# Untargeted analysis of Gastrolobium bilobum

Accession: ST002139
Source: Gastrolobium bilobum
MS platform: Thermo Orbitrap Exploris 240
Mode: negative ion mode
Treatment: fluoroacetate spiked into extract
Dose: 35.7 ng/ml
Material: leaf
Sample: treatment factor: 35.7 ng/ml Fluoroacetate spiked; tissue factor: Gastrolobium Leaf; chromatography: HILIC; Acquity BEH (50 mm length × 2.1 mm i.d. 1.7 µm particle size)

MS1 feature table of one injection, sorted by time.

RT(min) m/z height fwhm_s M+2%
0.15 177.9031 1.3e5 2 -
0.15 385.8735 9.5e4 1 -
0.15 65.2653 7.8e4 1 -
0.15 593.1224 7.7e4 1 -
0.15 58.6057 7.0e4 1 -
0.15 187.0976 7.0e4 3 -
0.15 281.9501 6.3e4 2 -
0.15 683.1726 5.9e4 1 -
0.15 85.9465 5.5e4 1 -
0.15 335.8910 3.5e5 1 -
0.15 180.9730 1.8e5 1 -
0.15 347.9896 1.7e5 1 -
0.15 218.9634 1.7e5 1 -
0.15 192.9286 1.5e5 4 -
0.15 461.1158 1.4e5 1 -
0.15 172.9579 1.4e5 1 -
0.15 619.3718 1.1e5 1 -
0.15 331.9324 9.3e4 1 -
0.15 601.3618 9.1e4 1 -
0.15 681.2958 8.7e4 1 -
0.15 459.3272 7.2e4 1 -
0.15 313.0786 7.1e4 1 -
0.15 491.3745 5.5e4 1 -
0.15 184.9842 5.0e4 4 -
0.15 581.1406 4.7e4 1 -
0.15 348.8589 4.7e4 1 -
0.15 129.9758 5.1e5 1 -
0.15 250.1449 4.3e5 1 -
0.15 339.2329 2.4e5 1 -
0.15 545.2990 2.0e5 1 -
0.15 489.3955 1.9e5 1 -
0.15 223.9086 1.6e5 2 -
0.15 553.2890 1.3e5 1 -
0.15 367.9065 8.4e4 1 -
0.15 147.9270 5.6e4 2 -
0.15 145.9497 5.0e4 2 -
0.16 220.1469 2.9e5 1 -
0.16 273.8912 1.9e5 1 -
0.16 189.9315 1.9e5 2 -
0.16 171.9469 1.9e5 1 -
0.16 68.9958 1.8e5 4 -
0.16 602.3683 1.4e5 1 -
0.16 195.9058 1.1e5 2 -
0.16 547.3151 8.7e4 1 -
0.16 145.9417 7.0e4 2 -
0.16 353.2150 6.8e4 1 -
0.16 320.0094 6.6e4 1 -
0.16 306.1097 6.4e4 1 -
0.16 236.9529 6.0e4 2 -
0.16 503.3741 5.6e4 1 -
0.16 241.0492 5.5e4 1 -
0.16 509.2993 5.4e4 1 -
0.16 635.3672 4.8e4 1 -
0.16 299.9192 4.8e5 1 -
0.16 630.3864 1.1e5 1 -
0.16 521.3553 1.0e5 1 -
0.16 188.9419 9.6e4 3 -
0.16 363.2003 7.5e4 1 -
0.16 187.0613 6.0e4 1 -
0.16 257.0346 6.0e5 1 -
0.16 489.2776 5.3e5 1 28
0.16 495.3695 2.3e5 1 -
0.16 346.1773 1.6e5 1 -
0.16 277.9080 1.5e5 1 -
0.16 98.9392 1.5e5 2 -
0.16 191.0198 1.4e5 3 -
0.16 115.9207 1.4e5 3 -
0.16 63.0440 1.3e5 1 -
0.16 148.0544 1.3e5 1 -
0.16 98.9558 1.1e5 1 -
0.16 540.2719 9.8e4 1 -
0.16 599.3811 9.6e4 1 -
0.16 117.9287 9.2e4 1 -
0.16 148.0502 8.9e4 1 -
0.16 219.9500 8.0e4 2 -
0.16 511.3277 7.0e4 1 -
0.16 332.0125 6.3e4 1 -
0.16 129.0194 5.8e4 2 -
0.16 270.1353 5.2e4 2 -
0.16 270.2075 5.2e4 1 -
0.16 382.3327 5.9e5 1 -
0.16 580.3395 3.3e5 1 -
0.16 297.1530 3.3e5 1 -
0.16 412.1923 2.8e5 1 -
0.16 195.1390 2.5e5 1 -
0.16 383.1904 2.3e5 1 -
0.16 291.9270 2.0e5 1 -
0.16 335.1290 1.8e5 1 -
0.16 528.0882 1.5e5 1 -
0.16 289.1811 1.4e5 1 -
0.16 556.4581 1.4e5 1 -
0.16 564.3441 1.4e5 1 -
0.16 372.3041 1.4e5 1 -
0.16 216.0877 1.3e5 1 -
0.16 399.3224 1.3e5 1 -
0.16 384.1635 1.3e5 1 -
0.16 305.2157 1.2e5 1 -
0.16 477.2544 1.2e5 1 -
0.16 338.1610 1.1e5 1 -
0.16 171.0663 1.1e5 2 -
0.16 353.2005 7.9e4 1 -
0.16 166.9478 7.4e4 1 -
0.16 173.0455 7.2e4 2 -
0.16 296.1501 6.8e4 1 -
0.16 145.9310 5.8e4 2 -
0.16 278.1396 4.8e4 1 -
0.17 311.1688 5.8e5 1 -
0.17 325.1844 3.6e5 1 -
0.17 128.9596 3.5e5 3 -
0.17 191.0561 2.7e5 1 -
0.17 117.0193 2.2e5 3 -
0.17 403.3066 2.1e5 1 -
0.17 395.2439 1.9e5 1 -
0.17 277.1843 1.9e5 1 -
0.17 530.0856 1.8e5 1 -
0.17 355.1583 1.7e5 1 -
0.17 60.7801 1.6e5 1 -
0.17 379.1945 1.6e5 1 -
0.17 393.1963 1.6e5 1 -
0.17 596.3344 1.5e5 1 -
0.17 80.9168 1.5e5 1 -
0.17 142.9290 1.5e5 3 -
0.17 265.1479 1.4e5 1 -
0.17 339.1998 1.2e5 1 -
0.17 133.0142 1.2e5 2 -
0.17 317.1395 1.1e5 1 -
0.17 503.0667 1.1e5 1 -
0.17 78.9188 1.1e5 1 -
0.17 303.1603 1.0e5 1 -
0.17 537.2939 1.0e5 1 -
0.17 437.2561 9.6e4 1 -
0.17 501.0689 9.0e4 1 -
0.17 194.0822 8.8e4 1 -
0.17 60.5581 7.3e4 1 -
0.17 323.1502 7.0e4 2 -
0.17 61.0021 7.0e4 1 -
0.17 88.0040 6.5e4 3 -
0.17 451.2724 6.2e4 1 -
0.17 199.0070 5.6e4 2 -
0.17 277.1445 5.1e5 1 -
0.17 410.2912 3.6e5 1 -
0.17 80.9748 3.4e5 1 -
0.17 564.0060 3.1e5 1 -
0.17 534.9893 3.0e5 1 -
0.17 307.1917 2.0e5 1 -
0.17 393.2775 1.8e5 1 -
0.17 440.2234 1.7e5 1 -
0.17 562.0082 1.6e5 1 -
0.17 683.2627 1.5e5 1 -
0.17 63.9926 1.3e5 2 -
0.17 113.9889 1.3e5 3 -
0.17 566.0040 1.2e5 1 -
0.17 294.1348 1.2e5 1 -
0.17 297.2435 1.1e5 1 -
0.17 396.3120 1.1e5 1 -
0.17 284.0454 1.0e5 1 -
0.17 82.9719 9.9e4 2 -
0.17 165.0192 9.7e4 2 -
0.17 317.2123 9.0e4 1 -
0.17 177.0956 8.6e4 1 -
0.17 409.2232 8.2e4 1 -
0.17 419.2034 8.0e4 1 -
0.17 540.9829 7.6e4 1 -
0.17 397.2055 7.0e4 1 -
0.17 335.1860 6.2e4 3 -
0.17 273.0979 6.2e4 1 -
0.17 434.3039 5.2e4 1 -
0.17 443.3127 5.8e5 1 -
0.17 397.3073 5.0e5 1 -
0.17 398.3277 4.7e5 1 -
0.17 395.2916 3.8e5 1 -
0.17 235.0725 2.2e5 1 -
0.17 309.2071 2.2e5 1 -
0.17 271.0824 1.8e5 1 -
0.17 377.1969 1.8e5 1 -
0.17 685.2599 1.7e5 1 -
0.17 400.2626 1.5e5 1 -
0.17 386.2829 1.4e5 1 -
0.17 233.9364 1.4e5 3 -
0.17 395.2075 1.2e5 1 -
0.17 295.1916 1.2e5 1 -
0.17 341.1972 1.1e5 1 -
0.17 446.2221 1.0e5 1 -
0.17 239.9031 1.0e5 3 -
0.17 441.2977 9.8e4 1 -
0.17 179.9985 9.5e4 1 -
0.17 364.2858 9.2e4 1 -
0.17 146.9226 8.8e4 3 -
0.17 337.2137 8.8e4 1 -
0.17 102.9319 7.9e4 3 -
0.17 267.1238 7.9e4 2 -
0.17 62.9854 7.8e4 1 -
0.17 227.0550 7.8e4 3 -
0.17 263.1654 7.5e4 1 -
0.17 186.9342 6.3e4 3 -
0.17 325.2388 6.3e4 2 -
0.17 285.0652 6.2e4 1 -
0.17 283.1187 6.1e4 2 -
0.17 301.1113 5.9e4 1 -
0.17 251.1291 5.7e4 2 -
